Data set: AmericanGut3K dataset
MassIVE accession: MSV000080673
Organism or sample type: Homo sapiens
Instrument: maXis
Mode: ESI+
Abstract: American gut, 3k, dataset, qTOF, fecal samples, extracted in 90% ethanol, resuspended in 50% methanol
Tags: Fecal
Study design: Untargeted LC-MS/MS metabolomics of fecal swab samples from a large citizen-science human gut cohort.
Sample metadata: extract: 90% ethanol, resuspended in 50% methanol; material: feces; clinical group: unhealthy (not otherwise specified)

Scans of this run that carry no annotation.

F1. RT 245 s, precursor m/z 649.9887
{89.0572;13.0|133.0832;18.2|146.0934;5.5|166.0909;7.1|177.1097;12.0|188.1002;6.1|221.1352;11.2|265.0491;9.4|342.2210;4.8|372.8223;28.2|373.8246;7.0|391.9540;11.4|560.9009;4.8|649.9872;100.0}

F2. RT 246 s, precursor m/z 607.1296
{89.0571;2.3|100.1104;30.7|101.1136;2.0|133.0844;3.9|177.1109;3.5|180.0995;5.5|199.1238;1.8|221.1395;2.3|246.9259;2.2|272.9373;2.1|303.1681;6.0|315.1339;1.2|605.2957;2.9|607.1296;100.0}

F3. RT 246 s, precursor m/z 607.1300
{100.1107;35.8|101.1131;2.2|124.0765;0.7|133.0853;1.5|177.1122;0.8|180.1010;5.5|181.1044;0.8|265.1603;0.9|266.0569;0.8|272.9370;1.6|303.1719;3.2|524.0947;1.2|605.3021;1.0|607.1300;100.0}

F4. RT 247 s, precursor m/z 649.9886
{89.0570;13.7|124.0788;5.6|132.0482;3.9|133.0849;14.7|166.0924;4.2|177.1105;10.8|187.0744;4.0|222.1395;5.1|265.0474;5.2|372.8182;27.8|374.9469;4.8|518.8586;4.2|560.9016;7.5|649.9891;100.0}

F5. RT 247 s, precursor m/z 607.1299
{100.1107;37.1|101.1148;2.6|133.0850;1.0|180.0999;5.8|246.9231;2.3|272.9391;0.9|303.1304;0.8|303.1695;5.0|304.1767;1.1|411.1982;0.8|484.2423;2.6|524.1006;0.7|605.3122;1.1|607.1301;100.0}

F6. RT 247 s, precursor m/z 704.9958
{187.0768;7.0|216.1016;5.1|217.9206;7.8|244.0990;5.5|245.0941;1.9|245.9129;2.4|372.8195;100.0|373.8246;9.0|496.7997;2.2|662.3955;2.1|697.0828;2.0|702.4020;2.4|702.7602;2.0|704.9930;54.7}

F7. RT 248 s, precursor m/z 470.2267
{89.0594;2.5|127.1090;3.5|130.0646;3.8|133.0997;5.4|171.1119;3.5|178.1143;3.0|241.1354;2.7|273.1589;5.6|301.1548;100.0|302.1576;16.1|353.2410;3.7|355.2605;3.1|371.2513;6.2|470.2285;26.4}

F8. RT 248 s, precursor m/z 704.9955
{89.0567;3.0|133.0854;2.0|177.1090;2.1|187.0741;3.8|216.0986;2.0|217.9194;6.2|244.0937;5.4|245.0972;2.0|245.9153;1.8|372.8202;100.0|373.8258;5.1|633.9201;4.5|703.4141;1.4|704.9960;91.1}

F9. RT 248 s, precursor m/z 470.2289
{129.1152;5.0|135.1126;4.9|215.1787;5.4|231.1418;6.6|241.1330;8.0|242.1416;6.6|246.9178;6.3|259.1407;8.4|301.1511;100.0|302.1557;21.3|371.2635;6.8|467.2301;5.0|468.3078;7.2|470.2301;17.6}

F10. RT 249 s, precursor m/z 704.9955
{133.0858;1.1|177.1116;1.6|187.0737;5.2|216.0999;3.1|217.9220;5.2|244.0954;6.4|245.9141;3.7|372.8208;100.0|373.8239;8.0|633.9196;5.3|634.9274;1.4|704.9951;89.3}

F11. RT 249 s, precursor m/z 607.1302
{100.1110;60.4|101.1151;3.7|164.0670;1.5|166.0836;2.5|180.0990;10.0|246.9233;3.7|272.9406;3.0|273.1590;1.5|289.1542;2.6|291.1743;3.0|303.1680;2.8|605.2975;1.5|605.4047;1.5|607.1285;100.0}

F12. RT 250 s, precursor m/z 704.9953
{187.0745;6.6|216.0997;3.5|217.9205;5.9|244.0948;5.5|245.9157;2.3|316.8326;1.0|372.8210;100.0|373.8250;5.9|633.9200;5.8|634.9265;1.6|704.9959;97.8}

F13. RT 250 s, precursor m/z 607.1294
{89.0615;1.7|100.1108;60.4|101.1128;3.4|124.0746;2.1|180.0979;4.2|229.1311;2.7|246.9211;2.7|272.9362;1.6|289.1562;3.0|291.1711;1.6|303.1679;4.4|317.1487;1.6|605.2927;3.4|607.1301;100.0}

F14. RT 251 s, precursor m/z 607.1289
{100.1110;34.0|101.1146;3.2|133.0848;0.9|166.0832;0.7|180.0996;4.3|232.1279;0.8|246.9218;1.7|272.9412;1.4|289.1551;1.7|291.1732;0.7|303.1702;2.0|317.1485;2.3|605.2974;2.0|607.1295;100.0}

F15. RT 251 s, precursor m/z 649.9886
{133.0846;7.2|164.1111;3.4|187.0755;6.0|188.0794;2.3|189.0956;3.0|263.0660;4.2|372.8216;19.2|373.8198;3.1|389.9764;2.9|417.9116;3.3|560.9000;5.2|646.9983;3.0|647.9857;10.3|649.9898;100.0}

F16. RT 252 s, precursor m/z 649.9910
{141.0918;2.5|145.0989;2.3|187.0722;5.8|221.0563;2.4|263.0676;3.6|301.1508;2.5|372.8224;16.9|373.8182;3.2|516.8752;4.8|587.9562;5.9|620.0808;2.4|647.9739;5.3|648.4014;3.5|649.9897;100.0}

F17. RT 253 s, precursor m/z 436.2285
{106.0623;21.9|126.0904;30.2|144.0432;100.0|159.1122;15.2|168.1004;26.7|186.1150;15.2|192.0432;14.0|223.1221;16.5|293.1858;40.9|303.1749;37.1|356.1835;17.5|384.2141;15.6|399.2849;22.2|436.2251;46.0}

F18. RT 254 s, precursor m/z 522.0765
{124.0762;6.1|135.1173;4.7|146.0922;5.3|148.1169;4.1|149.0220;4.1|187.0754;7.2|246.9245;59.7|247.9220;4.3|478.0816;6.7|484.2830;5.3|519.3061;4.4|519.3449;4.4|520.3209;4.7|522.0756;100.0}

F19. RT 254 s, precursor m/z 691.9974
{100.1120;11.7|107.0704;8.0|133.0870;9.9|209.1168;7.7|303.1698;9.2|337.2498;7.9|398.8345;9.2|425.2015;7.9|463.2411;7.7|673.9987;12.7|677.2330;8.4|684.2855;8.0|690.4391;7.9|692.0021;100.0}

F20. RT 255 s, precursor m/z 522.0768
{155.0975;2.7|187.0755;2.6|203.0788;2.8|210.1146;3.5|246.9251;88.4|247.9257;7.6|284.1610;2.5|450.9982;3.9|478.0786;3.6|479.0914;3.5|481.2619;2.5|503.3236;2.5|520.3219;2.5|522.0762;100.0}

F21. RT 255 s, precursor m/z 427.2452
{117.0886;12.9|126.0914;11.9|145.1013;11.2|187.1087;12.9|233.1696;10.7|353.2361;12.9|371.2562;10.4|405.1611;9.0|410.2681;10.9|425.1759;10.9|425.1990;12.4|425.2302;9.0|425.2705;14.1|427.2438;100.0}

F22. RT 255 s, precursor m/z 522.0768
{126.0943;1.3|133.0808;1.4|187.0754;3.1|192.1123;1.1|246.9228;57.5|247.9277;4.9|248.9306;1.2|263.0635;1.2|267.2056;1.5|317.9990;1.6|367.2952;1.3|451.0056;3.5|478.0863;1.8|522.0764;100.0}

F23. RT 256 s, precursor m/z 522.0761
{89.0575;1.8|124.0785;1.3|133.0832;2.5|177.1111;1.3|187.0726;2.1|246.9237;46.9|247.9236;3.0|248.9333;1.2|272.9436;3.2|317.9949;2.5|450.9984;3.2|478.0898;2.2|479.0815;1.1|522.0765;100.0}

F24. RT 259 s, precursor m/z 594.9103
{89.0575;4.4|147.0428;3.8|187.0787;7.5|205.0883;10.8|206.0829;3.1|217.9206;17.2|245.9147;3.0|265.0473;5.0|372.8199;100.0|373.8203;5.7|558.8950;3.4|576.9033;3.7|593.3445;4.7|594.9088;17.6}

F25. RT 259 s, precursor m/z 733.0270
{86.0950;3.3|89.0590;2.9|100.1103;69.5|101.1168;8.2|213.1545;3.8|215.1328;2.9|217.0858;3.1|372.8205;15.1|398.8325;3.4|559.1777;3.5|589.3129;3.4|675.4076;3.0|727.7965;3.7|733.0273;100.0}

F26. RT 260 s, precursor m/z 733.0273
{100.1108;48.1|101.1134;2.0|177.1120;0.9|217.9221;0.6|301.9711;0.8|310.1552;0.6|355.2706;0.5|372.8187;3.4|373.8272;0.9|398.8392;2.2|465.2412;0.5|649.9962;0.6|729.4352;0.7|733.0251;100.0}

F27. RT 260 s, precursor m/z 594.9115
{133.1032;4.2|147.0370;4.3|187.0755;11.3|205.0823;8.8|217.9196;17.4|245.9189;9.2|299.1365;7.7|316.8317;3.4|372.8210;100.0|373.8242;6.2|374.8205;3.7|592.3115;3.8|593.3420;3.7|594.9132;15.6}

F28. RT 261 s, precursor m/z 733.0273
{86.0939;0.6|100.1109;38.2|101.1140;2.3|133.0865;0.6|177.1126;0.6|372.8217;2.5|398.8365;1.5|733.0272;100.0}

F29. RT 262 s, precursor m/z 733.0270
{86.0949;0.7|100.1110;42.3|101.1139;3.3|133.0846;0.7|372.8203;2.8|398.8344;2.0|733.0273;100.0}

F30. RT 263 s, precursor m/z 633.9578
{80.0528;9.1|89.0561;13.0|155.0964;11.8|177.1096;10.5|199.1487;8.4|210.1135;9.1|233.0645;8.2|372.8259;29.6|549.3205;8.0|568.2460;8.8|620.4326;8.4|630.3588;8.2|631.2972;7.9|633.9575;100.0}

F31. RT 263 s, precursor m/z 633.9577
{89.0584;33.2|117.0891;19.5|124.0748;12.2|133.0844;22.9|144.0751;31.8|177.1109;32.2|188.1049;21.5|210.1152;16.5|243.1532;15.5|254.1414;11.0|287.1440;11.0|300.1932;11.6|372.8228;46.8|633.9569;100.0}

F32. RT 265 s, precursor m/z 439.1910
{124.0744;13.3|132.0469;11.1|153.0640;9.5|157.0992;8.4|217.1255;9.0|243.1162;8.4|276.1919;8.2|300.2096;9.2|311.2085;7.9|323.1438;7.9|379.1794;18.2|421.2613;9.5|437.2227;10.1|439.1955;100.0}

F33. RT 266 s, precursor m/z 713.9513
{187.0775;5.5|249.0533;16.3|372.8236;27.4|374.9585;8.9|375.9557;16.5|544.9130;21.0|545.9144;6.7|615.9784;38.7|616.9874;11.7|625.4085;6.6|633.9938;100.0|634.9984;36.7|644.4127;8.2|697.4404;9.1}

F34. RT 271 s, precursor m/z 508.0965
{131.0674;8.4|159.1164;5.8|177.1106;5.7|235.0652;7.0|246.9223;37.4|250.0610;28.4|251.0616;6.7|304.9275;18.5|419.0160;18.9|437.0221;11.2|448.9877;5.8|505.3348;100.0|506.3399;30.1|508.0928;81.9}

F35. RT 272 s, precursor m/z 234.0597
{81.0359;8.6|93.0673;6.2|118.9927;10.2|128.1381;5.4|131.0907;10.8|144.8356;7.8|151.1124;7.8|161.0457;6.7|189.0397;6.5|191.0346;4.3|205.1035;4.3|206.0659;80.3|207.0692;21.6|234.0595;100.0}

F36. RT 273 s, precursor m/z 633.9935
{89.0573;9.7|102.0659;4.5|124.0796;7.3|133.0860;14.1|177.1111;12.8|199.1277;4.9|221.1401;9.4|249.0546;3.7|265.1637;6.3|372.8216;29.4|375.9584;8.4|544.9101;7.0|562.8836;3.3|633.9906;100.0}

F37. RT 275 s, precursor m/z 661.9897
{86.0928;11.2|89.0591;23.1|133.0837;9.0|160.0745;6.7|168.1089;10.0|177.1171;9.5|221.1378;10.5|243.1541;9.0|372.8235;19.5|391.2510;9.0|425.4604;7.8|504.2926;7.1|622.3665;8.6|661.9919;100.0}

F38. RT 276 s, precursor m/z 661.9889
{86.0930;7.4|89.0574;12.5|100.1104;6.9|106.0635;5.8|124.0760;6.9|133.0820;8.4|146.0762;4.9|146.0945;8.9|168.1039;5.4|177.1115;9.2|283.1217;4.9|398.8387;11.9|479.2734;7.6|661.9916;100.0}

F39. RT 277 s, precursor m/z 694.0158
{86.0946;27.1|100.1119;14.1|131.0701;16.0|133.0839;23.5|187.0776;12.2|210.1164;11.9|331.1846;13.3|351.2131;13.5|373.2010;13.0|400.8541;12.4|414.8316;21.5|676.0118;11.9|692.0256;14.6|694.0167;100.0}

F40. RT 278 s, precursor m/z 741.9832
{100.1105;3.6|133.0853;4.5|372.8203;3.0|395.2293;3.2|413.1931;3.4|430.2638;4.9|644.0170;92.3|645.0182;24.5|646.0238;5.2|662.0247;100.0|663.0297;33.1|664.0292;9.7|739.4330;4.4|741.9813;5.9}

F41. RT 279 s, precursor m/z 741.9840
{86.0948;3.0|100.1100;10.7|133.0847;3.2|261.0883;4.5|353.2327;4.3|373.1957;3.6|644.0164;74.9|645.0150;22.9|646.0369;3.3|662.0251;100.0|663.0261;28.7|664.0300;4.0|739.4484;4.1|741.9763;5.1}

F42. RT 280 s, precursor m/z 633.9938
{89.0579;3.3|131.0452;3.1|133.0872;2.7|249.0551;11.7|372.8202;43.0|373.8208;2.6|375.9594;15.1|376.9589;3.6|430.8211;3.7|544.9094;14.2|545.9199;3.4|562.9114;2.6|631.9752;8.4|633.9939;100.0}

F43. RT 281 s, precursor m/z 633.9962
{131.0483;5.1|171.0789;4.2|221.0584;7.9|249.0518;11.5|372.8197;42.3|374.9466;3.9|375.9543;15.0|376.9655;2.5|430.8300;3.5|509.1630;2.8|544.9102;21.0|562.9139;3.5|631.9768;9.1|633.9937;100.0}

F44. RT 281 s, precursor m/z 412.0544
{121.0607;6.2|145.1023;8.8|170.1102;7.1|175.0713;6.2|181.0880;6.9|217.0958;6.9|217.1353;7.4|234.1517;6.0|293.1879;8.1|312.0678;12.5|361.2400;6.0|392.0396;13.8|394.0494;8.6|412.0580;100.0}

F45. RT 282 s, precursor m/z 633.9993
{173.0946;2.9|221.0575;3.7|247.0747;2.3|249.0535;9.0|250.0553;3.4|299.1352;2.3|372.8211;51.2|373.8237;5.6|375.9576;13.5|544.9118;17.3|545.9189;2.8|562.9156;4.3|631.9744;9.3|633.9942;100.0}

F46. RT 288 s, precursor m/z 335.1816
{91.0514;5.1|107.0447;5.9|142.9335;5.7|143.0862;8.6|147.0793;7.6|164.0777;5.9|191.1112;8.4|217.1734;7.4|293.2242;5.6|299.1948;7.6|305.3195;5.9|316.1433;5.9|317.2105;11.0|335.1826;100.0}

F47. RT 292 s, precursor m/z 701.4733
{135.1133;19.8|215.1419;85.0|257.1532;33.1|319.2394;28.0|356.2589;27.6|357.2598;19.1|372.8108;21.5|373.2846;100.0|374.2828;36.9|389.2765;19.1|629.4224;25.2|630.4376;21.2|699.4568;24.6|701.4724;91.8}

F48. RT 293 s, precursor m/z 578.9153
{147.0429;18.8|189.0893;13.7|217.9222;12.5|237.0534;24.9|245.9162;6.4|265.0482;69.2|266.0522;10.4|297.1220;5.8|372.8210;100.0|373.8240;8.1|391.9535;29.5|560.9040;44.9|561.9044;11.8|578.9131;18.7}

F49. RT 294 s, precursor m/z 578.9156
{147.0424;17.5|189.0887;12.7|217.9212;13.8|237.0529;24.0|265.0482;64.9|266.0531;8.3|372.8211;100.0|373.8265;6.3|390.9455;6.3|391.9537;28.2|392.9550;5.1|560.9037;32.9|561.9096;6.7|578.9147;12.8}

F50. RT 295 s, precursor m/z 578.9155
{147.0416;20.8|189.0900;5.2|209.0606;10.9|217.9194;13.6|237.0531;24.9|245.9167;5.2|265.0485;83.4|266.0508;15.2|372.8201;100.0|373.8238;8.1|391.9534;39.2|560.9040;40.7|561.9125;9.7|578.9161;17.4}

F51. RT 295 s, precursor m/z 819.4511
{173.1317;1.6|269.0624;5.1|281.0624;1.8|299.0734;7.2|335.0264;1.6|343.0615;7.4|361.0732;23.5|362.0755;1.5|379.0974;1.5|427.2133;2.0|816.4474;3.5|816.9438;4.6|817.4532;2.6|819.4514;100.0}

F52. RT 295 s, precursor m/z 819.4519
{185.0420;1.9|269.0654;6.3|281.0645;2.5|299.0760;7.4|335.0310;2.2|343.0634;5.3|361.0722;21.5|362.0761;4.1|377.0359;1.6|379.0850;3.4|816.4418;4.0|816.9443;4.0|817.4491;2.4|819.4535;100.0}

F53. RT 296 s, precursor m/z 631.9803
{144.0764;10.6|188.1161;9.5|215.0673;9.1|217.9241;9.1|274.2771;9.7|372.8176;82.5|373.2117;11.9|424.2774;9.5|441.3729;11.3|562.9338;21.7|563.9207;9.1|628.4365;9.7|629.4057;17.5|631.9799;100.0}

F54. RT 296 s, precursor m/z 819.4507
{219.0186;1.7|259.1496;1.8|269.0594;4.6|281.0576;1.7|299.0764;6.9|300.0760;2.7|343.0580;5.7|361.0759;28.2|362.0792;2.0|377.1379;1.4|379.0825;3.1|816.5404;1.4|816.9529;4.8|819.4529;100.0}

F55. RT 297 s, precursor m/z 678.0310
{86.0952;4.5|100.1106;7.8|372.8212;5.3|398.8333;4.9|676.0058;100.0}

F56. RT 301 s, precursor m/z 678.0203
{86.0948;19.2|87.0935;2.6|116.1050;3.0|215.0744;2.5|247.0731;4.1|343.1312;2.6|372.8170;3.7|398.8378;7.0|437.2317;2.5|645.9946;2.7|660.0132;3.1|664.4090;2.6|676.0036;66.1|678.0222;100.0}

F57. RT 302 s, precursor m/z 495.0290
{131.0448;9.7|221.0554;9.1|234.0666;15.6|246.9236;28.1|249.0555;11.1|262.0603;18.2|304.9281;100.0|305.9366;10.6|306.9326;10.1|308.0668;33.1|421.3476;10.4|477.0196;64.8|478.0232;18.0|495.0320;12.4}

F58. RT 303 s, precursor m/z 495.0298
{131.0480;8.6|221.0575;22.0|235.0794;6.8|246.9246;37.3|249.0543;8.6|250.0578;6.5|262.0637;25.1|263.0701;10.1|304.9287;100.0|305.9310;9.0|308.0681;11.9|477.0193;70.8|478.0208;15.2|495.0308;14.6}

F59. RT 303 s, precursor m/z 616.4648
{89.0582;30.9|131.0692;25.5|175.1326;37.8|243.9349;20.1|246.9095;23.7|271.9283;21.6|287.9513;25.2|321.1483;25.2|393.9699;27.7|455.9879;21.2|475.9917;35.6|558.0269;29.1|599.4310;23.7|616.4637;100.0}

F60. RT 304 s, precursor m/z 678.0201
{86.0951;18.8|100.1090;3.0|116.1082;4.5|247.0691;2.1|249.0500;2.3|321.1544;2.7|343.1341;2.4|372.8218;3.6|377.2248;2.4|398.8336;13.9|660.0208;2.3|663.4150;2.8|676.0014;36.0|678.0206;100.0}

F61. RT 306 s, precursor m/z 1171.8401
{207.1334;3.9|319.2394;5.0|337.2513;20.5|338.2548;5.3|355.2611;74.0|356.2646;17.0|373.2722;77.4|374.2783;19.1|391.2221;3.1|391.2819;100.0|392.2868;22.7|781.5624;59.5|782.5670;42.6|783.5679;9.1}

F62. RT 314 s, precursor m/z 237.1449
{107.0809;8.7|118.0755;7.6|131.0860;5.7|149.0590;6.0|177.0857;6.2|179.1373;6.8|193.1560;6.2|194.0855;5.4|204.1768;7.9|224.1164;8.9|229.0591;5.4|237.1464;100.0}

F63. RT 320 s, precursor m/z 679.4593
{86.0946;5.1|373.2908;2.4|375.3112;1.7|383.1937;1.9|391.2484;1.9|391.2982;1.7|559.2663;1.9|661.4239;2.2|665.4568;1.8|676.0174;3.2|676.4460;2.1|676.5640;1.7|677.0104;6.3|679.4597;100.0}

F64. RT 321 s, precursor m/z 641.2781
{81.0677;5.3|178.1013;6.5|179.1090;5.8|199.1451;10.7|200.1499;5.8|259.1706;7.9|357.1470;6.1|357.1984;8.2|521.2304;9.3|522.2373;5.5|579.2761;6.7|581.2651;16.4|639.2935;27.2|641.2785;100.0}

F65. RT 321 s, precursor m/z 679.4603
{117.0891;3.1|169.1006;2.6|175.1479;1.7|275.1685;1.7|319.1314;1.8|335.1706;2.0|343.1398;1.9|363.2559;2.0|365.2127;2.2|657.3714;1.6|660.0121;2.4|661.4213;2.1|676.0104;3.9|679.4628;100.0}

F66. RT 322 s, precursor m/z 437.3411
{119.0851;16.2|121.1002;18.3|147.1137;19.3|156.0762;14.5|157.1019;14.5|161.1345;15.6|171.1128;14.0|173.1281;22.4|175.1483;20.3|189.1616;17.1|205.1654;21.7|299.2421;13.5|419.3302;22.9|437.3424;100.0}

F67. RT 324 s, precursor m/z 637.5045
{149.1298;5.4|153.1253;4.7|161.1309;5.1|191.1781;9.0|209.1902;17.9|215.1754;5.9|227.1999;92.5|228.2023;10.1|245.2082;11.9|247.1674;4.5|275.1993;8.7|357.2780;100.0|358.2829;32.8|375.2888;7.9}

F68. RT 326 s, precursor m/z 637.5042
{135.1150;4.4|161.1308;5.1|191.1779;8.1|209.1884;15.7|215.1768;4.4|227.1987;59.7|228.2016;10.6|245.2094;15.6|339.2654;6.5|357.2769;100.0|358.2803;24.2|359.2850;3.4|375.2869;12.7|376.2924;4.5}

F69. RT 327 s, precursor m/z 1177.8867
{215.1784;2.1|247.1674;1.8|275.1988;1.7|339.2688;5.2|340.2695;1.7|357.2780;100.0|358.2813;24.9|359.2839;3.3|375.2881;14.5|376.2918;3.5|767.5823;1.7|785.5934;41.3|786.5958;21.3|787.6031;6.2}

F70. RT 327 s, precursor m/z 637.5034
{121.0996;4.1|135.1172;5.6|149.1317;5.4|191.1770;7.6|209.1869;11.3|227.2002;46.4|228.2023;13.9|229.1977;3.9|245.2105;9.5|275.2029;3.9|357.2780;100.0|358.2785;19.7|359.2863;4.2|375.2919;7.3}

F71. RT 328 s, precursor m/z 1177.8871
{195.1367;2.2|215.1785;2.1|221.1524;1.6|275.2008;1.5|339.2672;5.3|357.2780;100.0|358.2818;24.8|359.2840;3.2|375.2886;14.6|376.2921;3.1|767.5823;1.6|785.5941;39.8|786.5970;21.3|787.5990;4.9}

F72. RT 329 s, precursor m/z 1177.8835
{275.2014;2.2|339.2690;5.5|355.2625;2.4|357.2777;100.0|358.2810;25.2|359.2841;3.2|373.2737;3.2|375.2893;12.2|376.2928;3.7|783.5813;6.2|784.5798;4.2|785.5926;46.5|786.5980;20.4|787.5991;6.5}

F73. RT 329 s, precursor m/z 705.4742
{149.1299;4.2|215.1821;5.4|261.1898;4.7|316.2816;9.8|337.2477;13.0|339.2661;8.3|355.2619;42.3|356.2617;9.6|357.2783;100.0|358.2831;21.7|359.2802;4.4|373.2709;31.2|374.2755;13.7|375.2881;5.8}

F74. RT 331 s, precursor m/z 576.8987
{95.0836;3.6|119.0837;1.7|159.1154;1.9|187.0744;11.2|217.9208;11.2|245.9178;6.3|261.1925;2.9|275.2030;1.9|357.2777;2.3|372.8221;100.0|373.8256;7.3|501.2663;3.1|575.3759;2.2|576.9041;5.1}

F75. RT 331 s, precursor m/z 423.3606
{93.0694;12.9|121.1017;14.8|123.1131;15.2|133.1007;16.2|135.1156;18.8|159.1124;13.7|163.1461;12.9|175.1485;10.4|201.1621;10.5|203.1795;14.3|229.1919;15.6|257.2272;16.4|269.2284;10.4|423.3630;100.0}

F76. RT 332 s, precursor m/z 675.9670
{86.0935;22.9|87.0994;10.8|100.0748;100.0|177.1169;10.5|285.1431;16.1|299.1989;17.6|302.1280;10.5|337.2362;22.4|349.1787;13.7|359.2115;10.5|391.1100;29.0|615.3996;15.0|657.4797;12.4|673.4573;10.5}

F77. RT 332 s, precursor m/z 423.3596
{123.1127;11.2|145.1017;12.2|167.1422;10.5|171.1134;17.1|175.1471;9.9|201.1675;19.1|217.1947;14.1|218.1699;10.9|247.1975;11.2|270.2207;10.2|287.2398;10.9|421.2186;13.5|421.3572;15.1|423.3595;100.0}

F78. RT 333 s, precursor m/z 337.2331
{81.0682;7.2|127.0731;3.8|132.0867;3.4|134.0534;3.5|147.0835;6.9|191.1094;7.9|214.1432;5.5|292.2359;3.7|301.2198;6.9|317.2120;10.9|319.2289;8.6|321.2408;5.1|335.2196;4.8|337.2367;100.0}

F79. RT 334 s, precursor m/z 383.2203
{95.0843;6.2|107.0840;6.6|114.0509;4.5|151.0456;4.4|159.1197;5.8|231.1836;4.4|252.1149;5.1|304.7188;4.4|360.1631;4.4|361.2638;5.8|365.3224;4.9|381.2017;11.5|381.2580;11.6|383.2198;100.0}

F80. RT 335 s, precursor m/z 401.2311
{92.0586;96.4|127.1100;60.7|128.0603;60.7|133.0968;100.0|185.1286;71.4|259.1515;87.5|277.1399;94.7|315.1917;89.3|320.2462;64.3|334.1267;58.9|385.3148;75.0|399.1991;98.2|399.2488;96.4|399.3193;71.4}

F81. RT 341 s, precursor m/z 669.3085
{173.1318;13.5|177.1100;11.4|185.1355;10.7|287.2010;10.4|487.2545;10.2|547.2858;13.2|549.2744;17.3|550.2823;11.2|607.3067;13.2|609.2890;28.9|610.2837;11.6|611.3093;10.6|667.3308;100.0|669.3105;99.9}

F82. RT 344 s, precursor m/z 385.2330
{99.0426;2.9|109.1020;2.5|116.0664;3.2|176.9928;2.6|202.1328;2.6|226.1629;2.7|310.1461;3.1|339.9615;3.0|347.1323;2.9|367.2252;4.2|369.2297;3.3|383.2159;28.1|383.3247;4.6|385.2319;100.0}

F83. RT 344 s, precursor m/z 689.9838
{89.0572;8.7|114.0901;100.0|157.0794;7.7|158.9846;5.1|178.1261;5.3|267.0777;5.3|277.2148;7.7|329.2450;5.7|351.2042;7.2|361.2367;8.3|375.9719;6.2|385.2412;5.3|666.3375;5.9|688.3674;10.9}

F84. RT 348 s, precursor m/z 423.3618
{95.0846;19.2|121.1004;27.8|125.1335;16.0|135.0827;18.3|149.0193;16.9|149.1305;19.8|159.1123;18.3|161.1294;21.0|163.1471;21.0|173.1297;16.9|189.1597;15.1|191.1770;16.9|203.1755;18.0|423.3656;100.0}

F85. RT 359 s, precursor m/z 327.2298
{91.0530;12.8|93.0705;19.3|105.0702;15.6|117.0696;10.8|119.0841;20.1|131.0854;13.6|145.1003;17.0|149.1310;12.0|157.1000;16.4|163.1435;16.6|187.1504;14.0|291.2124;11.6|309.2245;14.2|327.2307;100.0}

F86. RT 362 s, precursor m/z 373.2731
{79.0575;3.6|93.0733;3.7|97.0655;9.6|109.0631;10.8|133.1015;8.8|149.1291;3.9|160.1179;3.6|209.1907;3.6|265.2484;4.1|337.2551;9.4|355.2622;12.8|371.2566;12.1|371.3542;4.0|373.2746;100.0}

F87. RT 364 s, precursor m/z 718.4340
{95.0801;6.2|133.0823;5.3|190.0511;4.5|198.0574;31.4|199.1261;6.4|202.1635;4.1|216.0654;6.6|232.1337;4.6|244.0624;100.0|245.0720;5.5|262.0725;11.0|715.4811;5.8|716.3763;4.9|718.4317;33.4}

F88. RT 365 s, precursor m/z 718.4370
{87.0397;7.0|133.0842;17.0|177.1067;10.6|198.0567;22.1|216.0696;7.7|244.0642;100.0|245.0675;9.1|246.0608;17.2|262.0757;15.5|317.7016;7.7|385.1737;8.1|439.3545;11.5|716.4473;6.8|718.4391;35.9}

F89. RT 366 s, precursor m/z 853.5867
{89.0594;3.7|167.0826;2.0|197.1291;2.3|267.9880;2.0|275.1714;2.2|408.2555;2.5|444.1829;2.1|495.3005;2.0|733.3462;2.5|793.3756;4.7|850.4971;2.0|850.6021;2.0|851.5274;2.5|853.5873;100.0}

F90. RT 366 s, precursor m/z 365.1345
{86.0576;4.0|101.0560;4.2|107.0850;5.8|126.8403;3.2|161.0895;4.2|172.1233;5.2|277.1763;3.4|289.2176;3.5|305.2399;3.5|345.2464;7.2|360.0071;5.6|363.1846;4.6|363.2343;7.9|365.1365;100.0}

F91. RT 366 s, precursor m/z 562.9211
{89.0597;3.9|133.0858;7.7|159.0770;4.1|177.1114;3.4|189.9240;3.5|217.0837;11.8|217.9196;14.5|356.2206;4.6|372.8205;100.0|373.8279;9.9|505.2926;3.8|512.3184;3.3|512.8300;4.3|562.9218;57.6}
